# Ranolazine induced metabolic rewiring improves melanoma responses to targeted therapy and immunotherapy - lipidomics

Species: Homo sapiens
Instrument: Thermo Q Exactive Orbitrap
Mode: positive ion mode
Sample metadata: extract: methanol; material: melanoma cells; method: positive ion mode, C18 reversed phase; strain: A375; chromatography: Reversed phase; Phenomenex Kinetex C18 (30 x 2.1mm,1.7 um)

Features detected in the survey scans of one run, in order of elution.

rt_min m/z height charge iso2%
0.20 262.9068 3.2e6 - -
0.22 164.9300 3.2e7 - -
0.22 256.8205 1.6e7 - -
0.22 254.8235 1.3e7 - -
0.22 142.9481 8.8e6 - -
0.22 222.8886 8.7e6 - -
0.22 430.6965 8.5e6 - -
0.22 432.6935 8.4e6 - -
0.22 258.8177 8.0e6 - -
0.22 196.8651 7.8e6 - -
0.22 372.7378 7.6e6 - -
0.22 198.8621 7.3e6 - -
0.22 398.7614 6.6e6 - -
0.22 280.8472 6.5e6 - -
0.22 456.7200 5.9e6 - -
0.22 490.6522 5.8e6 - -
0.22 374.7349 5.7e6 - -
0.22 338.8059 5.6e6 - -
0.22 340.8029 5.6e6 - -
0.22 314.7791 5.6e6 - -
0.22 396.7644 5.3e6 - -
0.22 488.6550 5.2e6 - -
0.22 514.6788 4.3e6 - -
0.22 434.6906 4.3e6 - -
0.22 282.8442 4.2e6 - -
0.22 428.6995 3.9e6 - -
0.22 458.7170 3.8e6 - -
0.22 370.7409 3.8e6 - -
0.22 312.7821 3.7e6 - -
0.22 316.7763 3.5e6 - -
0.22 516.6759 3.5e6 - -
0.22 454.7230 3.5e6 - -
0.22 400.7585 3.4e6 - -
0.22 572.6369 3.1e6 - -
0.22 138.9064 3.0e6 - -
0.22 574.6340 2.8e6 - -
0.22 224.8856 2.7e6 - -
0.22 632.5914 2.5e6 - -
0.22 200.8591 2.5e6 - -
0.22 140.9034 2.1e6 - -
0.22 512.6817 2.1e6 - -
0.22 260.8147 1.7e6 - -
0.22 342.7999 1.6e6 - -
0.22 518.6730 1.4e6 - -
0.22 460.7142 1.2e6 - -
0.22 402.7555 7.3e5 - -
0.22 284.8412 6.9e5 - -
0.24 220.9095 1.4e7 - -
0.24 222.9065 9.5e6 - -
0.24 420.8266 5.3e6 - -
0.24 302.8291 4.9e6 - -
0.24 278.8681 4.0e6 - -
0.24 418.8297 4.0e6 - -
0.24 280.8649 3.8e6 - -
0.24 396.7823 3.6e6 - -
0.24 304.8261 3.2e6 - -
0.24 502.8298 3.1e6 - -
0.24 302.9126 2.9e6 - -
0.24 478.7855 2.8e6 - -
0.24 360.8711 2.8e6 - -
0.24 454.7409 2.6e6 - -
0.24 500.8329 2.5e6 - -
0.24 362.8680 2.4e6 - -
0.24 422.8238 2.4e6 - -
0.24 398.7793 2.4e6 - -
0.24 560.7888 2.3e6 - -
0.24 338.8232 2.3e6 - -
0.24 394.7853 2.3e6 - -
0.24 304.9096 2.1e6 - -
0.24 476.7885 2.0e6 - -
0.24 536.7441 1.9e6 - -
0.24 480.7827 1.9e6 - -
0.24 137.0710 1.8e6 - -
0.24 336.8266 1.8e6 - -
0.24 642.7916 1.7e6 - -
0.24 224.9035 1.6e6 - -
0.24 618.7473 1.5e6 - -
0.24 360.7878 1.5e6 - -
0.24 558.7918 1.5e6 - -
0.24 562.7860 1.3e6 - -
0.24 272.7945 1.3e6 - -
0.24 362.7848 1.3e6 - -
0.24 282.8618 1.3e6 - -
0.24 620.7443 1.2e6 - -
0.24 340.8195 1.2e6 - -
0.24 586.8307 1.0e6 - -
0.24 644.7884 1.0e6 - -
0.24 203.0526 1.0e6 - -
0.24 270.7974 8.8e5 - -
0.24 414.7355 8.7e5 - -
0.24 420.7432 8.5e5 - -
0.24 436.8009 8.3e5 - -
0.24 356.7769 8.2e5 - -
0.24 478.7021 8.1e5 - -
0.24 472.6942 8.1e5 - -
0.24 217.1045 7.9e5 - -
0.24 560.7051 7.5e5 - -
0.24 354.7802 7.2e5 - -
0.24 364.8654 6.6e5 - -
0.24 296.8211 6.5e5 - -
0.24 412.7382 6.4e5 - -
0.24 698.7532 6.3e5 - -
0.24 412.7564 6.1e5 - -
0.24 261.1308 6.0e5 - -
0.24 434.8035 6.0e5 - -
0.24 474.6916 5.9e5 - -
0.24 418.7465 5.8e5 - -
0.24 476.7049 5.7e5 - -
0.24 480.6990 5.7e5 - -
0.24 306.8232 5.7e5 - -
0.24 298.8184 5.5e5 - -
0.24 416.7325 4.8e5 - -
0.24 424.8204 4.7e5 - -
0.24 438.7982 4.7e5 - -
0.24 564.7828 4.6e5 - -
0.24 296.8392 4.1e5 - -
0.24 294.8421 3.9e5 - -
0.26 244.9539 5.0e7 1 32
0.26 244.8706 6.8e6 - -
0.26 442.8743 5.6e6 1 90
0.26 384.9155 5.6e6 1 60
0.26 524.8777 3.4e6 - -
0.26 526.8746 3.1e6 - -
0.26 606.8805 2.4e6 - -
0.26 246.8676 2.3e6 - -
0.26 584.8334 2.2e6 - -
0.26 582.8360 1.9e6 - -
0.26 666.8360 1.8e6 - -
0.26 162.9509 1.8e6 - -
0.26 236.8834 1.7e6 - -
0.26 446.8682 1.6e6 - -
0.26 664.8391 1.5e6 - -
0.26 504.8272 1.4e6 - -
0.26 724.7954 1.2e6 - -
0.26 528.8719 1.1e6 - -
0.26 238.8805 1.1e6 - -
0.26 502.7467 9.2e5 - -
0.26 640.7944 9.0e5 - -
0.26 460.8450 8.5e5 - -
0.26 458.8485 8.4e5 - -
0.26 584.7500 8.4e5 - -
0.26 480.7648 8.3e5 - -
0.26 444.7879 7.9e5 - -
0.26 806.7973 7.8e5 - -
0.26 668.8328 7.7e5 - -
0.26 238.8625 7.7e5 - -
0.26 722.7972 7.6e5 - -
0.26 205.0683 7.4e5 - -
0.26 442.7912 7.3e5 - -
0.26 191.0402 7.1e5 - -
0.26 420.8092 6.9e5 - -
0.26 726.7926 6.6e5 - -
0.26 478.7676 6.4e5 - -
0.26 518.8041 6.4e5 - -
0.26 610.8756 6.4e5 - -
0.26 782.7533 6.4e5 - -
0.26 164.9478 6.0e5 - -
0.26 582.7527 5.9e5 - -
0.26 500.7492 5.9e5 - -
0.26 388.9095 5.8e5 - -
0.26 502.8121 5.7e5 - -
0.26 422.8060 5.6e5 - -
0.26 204.9226 5.6e5 - -
0.26 540.8515 5.5e5 - -
0.26 504.8089 5.5e5 - -
0.26 176.0658 5.3e5 - -
0.26 784.7502 5.1e5 - -
0.26 558.7082 4.2e5 - -
0.26 230.9384 4.2e5 - -
0.26 586.7471 4.0e5 - -
0.28 408.9600 1.3e7 1 30
0.28 490.9633 1.2e7 1 31
0.28 466.9188 7.8e6 1 65
0.28 260.9279 7.1e6 1 36
0.28 280.0921 5.6e6 - -
0.28 548.9219 4.7e6 1 62
0.28 630.9248 3.3e6 1 68
0.28 326.9570 3.3e6 - -
0.28 712.9277 2.3e6 - -
0.28 608.8783 2.2e6 - -
0.28 688.8833 1.8e6 - -
0.28 794.9307 1.7e6 - -
0.28 690.8805 1.7e6 - -
0.28 818.9749 1.6e6 - -
0.28 714.9252 1.6e6 - -
0.28 384.8323 1.4e6 - -
0.28 770.8864 1.3e6 - -
0.28 466.8355 1.2e6 - -
0.28 482.8929 1.2e6 - -
0.28 772.8838 1.2e6 - -
0.28 748.8396 1.1e6 - -
0.28 630.8415 1.1e6 - -
0.28 796.9287 1.1e6 - -
0.28 328.9540 1.0e6 - -
0.28 548.8386 9.6e5 - -
0.28 484.8899 9.3e5 - -
0.28 444.8537 9.0e5 - -
0.28 400.8898 8.9e5 - -
0.28 386.8294 8.9e5 - -
0.28 876.9335 8.8e5 - -
0.28 564.8960 8.8e5 - -
0.28 746.8415 8.4e5 - -
0.28 606.7970 8.4e5 - -
0.28 854.8872 8.3e5 - -
0.28 608.7946 8.3e5 - -
0.28 293.0995 8.1e5 - -
0.28 526.7910 8.0e5 - -
0.28 468.8328 8.0e5 - -
0.28 852.8889 7.9e5 - -
0.28 524.7942 7.6e5 - -
0.28 470.9131 7.5e5 - -
0.28 830.8429 7.3e5 - -
0.28 646.8983 7.1e5 - -
0.28 526.8564 7.0e5 - -
0.28 304.8917 7.0e5 - -
0.28 550.8359 6.8e5 - -
0.28 736.8888 6.7e5 - -
0.28 712.8445 6.2e5 - -
0.28 566.8934 6.2e5 - -
0.28 828.8450 6.1e5 - -
0.28 318.8030 6.1e5 - -
0.28 542.8487 6.1e5 - -
0.28 878.9310 5.8e5 - -
0.28 446.8506 5.8e5 - -
0.28 402.8868 5.7e5 - -
0.28 622.8546 5.4e5 - -
0.28 688.8005 5.2e5 - -
0.28 552.9166 5.0e5 - -
0.28 600.8076 5.0e5 - -
0.28 342.9312 4.8e5 - -
0.28 682.8102 4.5e5 - -
0.28 728.9011 4.5e5 - -
0.28 276.9018 4.3e5 - -
0.30 268.9983 1.3e8 1 1
0.30 186.9954 4.6e7 1 1
0.30 433.0046 4.0e7 1 2
0.30 515.0079 2.8e7 1 4
0.30 351.0015 1.7e7 1 -
0.30 597.0108 1.3e7 1 -
0.30 284.9723 1.2e7 1 7
0.30 572.9664 7.6e6 1 32
0.30 679.0137 6.3e6 1 -
0.30 326.8736 4.8e6 - -
0.30 350.9180 4.7e6 - -
0.30 448.9786 4.6e6 1 -
0.30 654.9693 4.3e6 1 42
0.30 202.9693 3.5e6 - -
0.30 530.9820 3.3e6 - -
0.30 761.0167 3.2e6 - -
0.30 366.9756 3.0e6 - -
0.30 736.9722 2.8e6 - -
0.30 408.8764 2.1e6 - -
0.30 843.0197 2.0e6 - -
0.30 424.9342 2.0e6 - -
0.30 506.9374 1.9e6 - -
0.30 596.9275 1.7e6 - -
0.30 328.8705 1.5e6 - -
0.30 572.8832 1.4e6 - -
0.30 254.9828 1.3e6 - -
0.30 226.9878 1.2e6 - -
0.30 654.8861 1.2e6 - -
0.30 468.8981 1.2e6 - -
0.30 492.9423 1.2e6 - -
0.30 265.1118 1.1e6 - -
0.30 678.9313 1.1e6 - -
0.30 588.9403 1.0e6 - -
0.30 738.9701 1.0e6 - -
0.30 146.0189 8.6e5 - -
0.30 426.9307 8.3e5 - -
0.30 550.9005 8.1e5 - -
0.30 366.8918 8.1e5 - -
0.30 508.9343 8.0e5 - -
0.30 670.9427 7.9e5 - -
0.30 574.9446 7.1e5 - -
0.30 760.9343 6.8e5 - -
0.30 632.8387 6.8e5 - -
0.30 418.9887 6.4e5 - -
0.30 410.8731 6.4e5 - -
0.30 456.9651 5.5e5 - -
0.30 574.8805 5.2e5 - -
0.30 794.8483 5.0e5 - -
0.30 231.6491 4.5e5 - -
0.30 690.7984 4.5e5 - -
0.30 492.8773 4.2e5 - -
0.30 656.8847 4.1e5 - -
0.32 397.1047 3.2e8 1 6
0.32 381.1307 2.4e8 1 3
0.32 739.2722 1.2e7 1 12
0.32 246.9332 2.8e6 - -
0.32 180.9039 2.8e6 - -
0.32 292.9595 1.5e6 - -
0.32 328.9363 1.3e6 - -
0.32 498.2463 1.0e6 1 -
0.32 128.9536 8.3e5 - -
0.32 512.2615 7.1e5 - -
0.32 485.1156 7.0e5 - -
0.32 567.1185 6.5e5 - -
0.32 127.9227 6.2e5 - -
0.32 374.9620 5.3e5 - -
0.32 388.8740 5.0e5 - -
0.32 545.1369 5.0e5 - -
0.34 359.1488 1.7e8 1 3
0.34 376.1755 6.5e7 1 3
0.34 755.2461 1.2e7 1 17
0.34 341.1384 7.8e6 1 -
0.34 253.1070 7.4e6 1 -
0.34 267.0863 3.6e6 1 -
0.34 463.1337 3.4e6 1 -
0.34 251.0913 2.9e6 1 -
0.34 147.0652 2.4e6 - -
0.34 439.0891 1.6e6 1 24
0.34 249.0758 1.2e6 - -
0.34 403.1123 5.3e5 - -
0.34 235.0966 4.8e5 - -
0.36 417.2018 7.4e7 1 4
0.36 142.9481 5.5e6 - -
0.36 501.0894 4.8e5 - -
0.38 390.1913 8.9e5 - -
0.38 432.2385 5.9e5 1 -
0.40 446.2536 2.0e6 1 4
0.40 301.1411 1.6e6 - -
0.40 404.2070 1.3e6 1 -
0.54 154.1204 7.0e5 - -
0.54 140.1048 6.6e5 1 -
0.69 490.0808 3.3e6 1 35
1.00 505.2345 1.1e6 1 6
1.39 355.2850 1.8e6 1 2
1.50 496.3409 1.1e6 1 5
1.58 522.3568 5.9e5 1 6
1.63 325.2357 1.9e6 - -
1.63 285.2430 1.3e6 1 -
1.63 303.2537 9.0e5 - -
1.63 480.3099 4.0e5 1 -
1.65 422.3121 8.1e5 1 -
1.69 438.2990 4.3e5 1 -
1.76 543.3447 4.6e5 1 -
1.80 524.3727 5.4e5 1 -
1.84 482.3253 8.6e5 1 -
1.93 353.2663 1.4e8 1 3
1.93 313.2738 6.5e7 1 2
1.93 331.2844 4.5e7 1 3
1.93 683.5436 9.4e6 1 10
1.93 348.3112 7.7e6 1 2
1.93 369.2404 4.6e6 1 6
1.93 239.2371 3.1e6 1 -
1.93 691.5297 2.6e6 1 11
1.93 257.2476 2.1e6 1 -
1.93 686.5750 1.4e6 1 10
1.93 317.3052 1.3e6 1 -
1.93 299.2947 1.2e6 1 -
1.93 126.2382 1.2e6 - -
1.93 690.5330 6.4e5 - -
1.93 515.3964 5.3e5 - -
1.93 221.2267 4.4e5 - -
1.93 159.7419 4.0e5 - -
1.93 707.5034 4.0e5 1 -
1.95 727.6009 5.3e6 1 11
1.95 726.6042 1.3e6 - -
1.95 466.3298 6.5e5 1 -
2.03 379.2822 1.2e6 1 -
2.03 357.3000 5.5e5 1 -
2.07 367.2824 6.6e5 - -
2.12 444.3802 1.0e6 1 -
2.12 228.1962 4.0e5 - -
2.14 755.6324 9.5e5 1 -
2.16 711.5748 5.4e5 1 -
2.18 381.2976 1.2e8 1 3
2.18 341.3052 4.1e7 1 3
2.18 359.3157 3.9e7 1 3
2.18 739.6060 9.1e6 1 12
2.18 376.3425 8.3e6 1 3
2.18 397.2717 5.2e6 1 5
2.18 249.2537 3.7e6 1 -
2.18 401.3415 2.9e6 1 -
2.18 235.2382 2.6e6 1 -
2.18 267.2684 2.4e6 1 -
2.18 263.2695 1.8e6 1 -
2.18 627.4008 1.7e6 1 10
2.18 747.5923 1.6e6 1 11
2.18 285.2789 1.6e6 1 -
2.18 327.3260 1.2e6 1 -
2.18 345.3365 1.1e6 1 -
2.18 742.6389 8.8e5 1 -
2.18 494.3611 5.7e5 1 -
2.20 783.6636 3.2e6 1 13
2.20 782.6668 7.1e5 - -
2.31 391.2843 5.1e7 1 4
2.31 149.0235 1.4e7 1 -
2.31 413.2663 9.5e6 1 4
2.31 449.3377 7.8e6 1 5
2.31 279.1593 6.1e6 1 -
2.31 209.0810 4.4e6 1 -
2.31 191.0704 3.5e6 1 -
2.31 478.3896 3.1e6 1 -
2.31 167.0340 2.4e6 1 -
2.31 429.2404 1.8e6 1 10
2.31 436.3423 7.5e5 - -
2.31 804.5468 6.0e5 - -
2.31 464.3738 5.8e5 - -
2.31 771.5747 5.7e5 1 -
